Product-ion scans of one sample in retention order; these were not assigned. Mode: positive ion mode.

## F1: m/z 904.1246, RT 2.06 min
283.1005	166
284.1039	91
437.9533	67
488.9984	71
499.8626	82
511.9759	73
517.1677	124
524.9681	109
534.9744	146
541.9248	86
554.9048	111
575.4288	100
623.0334	75
643.9323	107
644.0075	999
645.0091	209
646.0062	158
740.9295	73

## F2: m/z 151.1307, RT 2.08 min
92.0561	57
103.0501	55
106.0024	71
116.9298	57
120.0792	162
122.0600	75
122.0967	54
123.0113	66
123.0334	80
132.0033	175
134.0606	72
134.0967	189
134.8868	61
135.1032	999
136.1060	256
137.0311	72
151.1288	363

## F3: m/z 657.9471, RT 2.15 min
131.0065	765
321.9226	749
341.9357	578
367.0301	749
371.9421	624
381.8798	999
425.7939	718
513.7834	765
532.9373	890
539.9623	937
566.8012	874
573.2731	796
596.9042	812
607.1835	562
611.9153	796
622.0434	734
640.9844	812
641.5236	718

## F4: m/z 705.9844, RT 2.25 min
310.8918	113
346.0033	179
364.1152	123
375.1309	150
401.1668	152
414.9804	147
439.0453	111
459.4610	183
495.1350	118
518.0009	109
524.9135	140
540.5174	121
548.9062	130
597.0597	118
644.0130	999
645.0097	415
646.0203	140
705.9850	186

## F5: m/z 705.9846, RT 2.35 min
149.0101	78
174.1295	76
338.9284	107
352.9720	76
370.8682	76
389.9022	80
390.0161	78
435.9814	128
494.8738	80
505.5700	122
555.4818	142
582.0121	122
610.8966	80
644.0123	999
645.0079	247
646.0145	101
685.9882	87
705.9772	117

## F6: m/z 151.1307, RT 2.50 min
104.0140	47
107.0819	80
108.0759	48
110.0087	86
117.0611	49
118.0581	53
119.0679	60
120.0802	195
121.0831	41
132.0109	59
134.0952	338
135.1037	999
136.1060	145
137.1106	45

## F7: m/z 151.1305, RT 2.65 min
90.1225	77
111.0106	75
112.0028	69
116.9298	75
120.0810	218
122.0947	103
127.0301	44
132.0033	343
133.0876	54
134.0963	501
135.1039	999
136.0288	66
136.1080	66
138.9364	51
148.0592	103
151.1311	303

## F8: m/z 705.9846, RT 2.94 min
369.0727	110
377.4355	114
378.9915	91
407.0077	140
416.4696	136
426.4675	108
461.9257	134
465.9467	93
540.4155	106
555.9554	97
583.9437	97
602.0167	124
602.4502	106
603.5743	106
612.8459	93
644.0104	999
644.9983	162
705.9875	256

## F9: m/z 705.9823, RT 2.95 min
173.0831	80
327.0382	107
385.4308	76
461.4979	78
497.9153	78
503.9645	87
550.0629	76
551.3566	126
602.0121	83
622.0066	76
622.0256	82
644.0088	999
645.0057	90
647.0093	75
657.7606	75
663.7564	82
691.0010	80
705.9791	134

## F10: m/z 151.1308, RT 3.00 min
90.9880	60
93.0729	58
94.0625	77
106.0629	77
110.0087	123
120.0820	71
121.0831	65
122.0156	62
125.0527	53
132.0053	64
133.0854	62
134.0606	77
134.0955	394
134.8707	73
135.1037	999
136.1067	178
149.0126	85
151.1299	150

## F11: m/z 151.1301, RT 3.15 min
110.0131	90
110.9753	67
111.0256	84
114.9626	87
118.0668	69
120.0809	121
122.0948	137
132.0018	69
132.0794	48
134.0954	313
134.1367	84
135.1028	999
136.1082	61
148.1126	83
149.0588	54
151.1301	190

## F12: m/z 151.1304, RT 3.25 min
93.0537	52
107.0748	40
110.0066	82
112.0007	58
116.9314	41
117.0774	58
119.0726	57
120.0784	87
121.0804	47
122.0178	52
123.0003	46
132.0015	133
134.0960	421
135.1038	999
136.1064	167
148.1071	48
151.1295	201

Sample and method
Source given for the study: mixed oral bacterial isolates
Mass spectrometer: maXis
Run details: material: biofilm extract
Study: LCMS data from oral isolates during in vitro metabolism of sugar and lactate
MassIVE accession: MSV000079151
